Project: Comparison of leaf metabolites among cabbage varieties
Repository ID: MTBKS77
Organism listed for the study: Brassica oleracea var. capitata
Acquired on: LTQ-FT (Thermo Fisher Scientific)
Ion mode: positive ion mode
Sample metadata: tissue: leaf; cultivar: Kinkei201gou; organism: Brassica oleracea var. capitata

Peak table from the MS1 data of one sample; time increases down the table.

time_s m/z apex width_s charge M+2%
3011 598.491 1.0e4 23 - -
3013 1220.782 1.5e4 21 - -
3013 1139.698 1.3e4 36 - -
3013 1120.655 9.1e3 68 - -
3013 685.456 7.2e3 19 - -
3015 235.185 1.2e4 85 - -
3017 1176.696 2.3e4 28 - -
3017 782.529 1.3e4 19 - -
3017 756.554 1.0e4 36 - -
3017 1139.731 9.4e3 25 - -
3019 1341.839 1.7e4 28 - -
3019 1104.709 8.8e3 19 - -
3021 308.000 3.5e4 12 - -
3023 1464.122 3.0e4 17 1 -
3023 1417.038 1.6e4 27 - -
3023 1065.638 1.2e4 65 - -
3025 732.593 3.4e4 27 1 -
3025 376.021 2.0e4 17 - -
3025 732.500 1.8e4 27 - -
3025 1441.036 1.7e4 30 - -
3025 1134.746 1.1e4 28 - -
3025 811.375 7.3e3 27 - -
3025 726.333 7.2e3 19 - -
3027 382.029 3.9e4 21 - -
3027 468.389 1.3e4 11 - -
3027 726.470 7.3e3 38 - -
3029 1176.194 1.5e4 27 1 -
3031 541.281 1.4e4 31 - -
3031 1442.043 1.4e4 21 1 -
3031 1107.674 1.2e4 17 - -
3031 237.187 1.0e4 17 - -
3031 1342.847 8.9e3 11 - -
3031 733.504 7.8e3 25 - -
3031 1118.793 7.4e3 15 - -
3032 1340.837 2.5e4 30 - -
3032 1085.695 1.5e4 72 - -
3034 249.206 1.1e4 50 - -
3036 811.922 1.1e4 18 - -
3040 309.997 3.1e4 33 - -
3042 768.563 4.6e4 36 - -
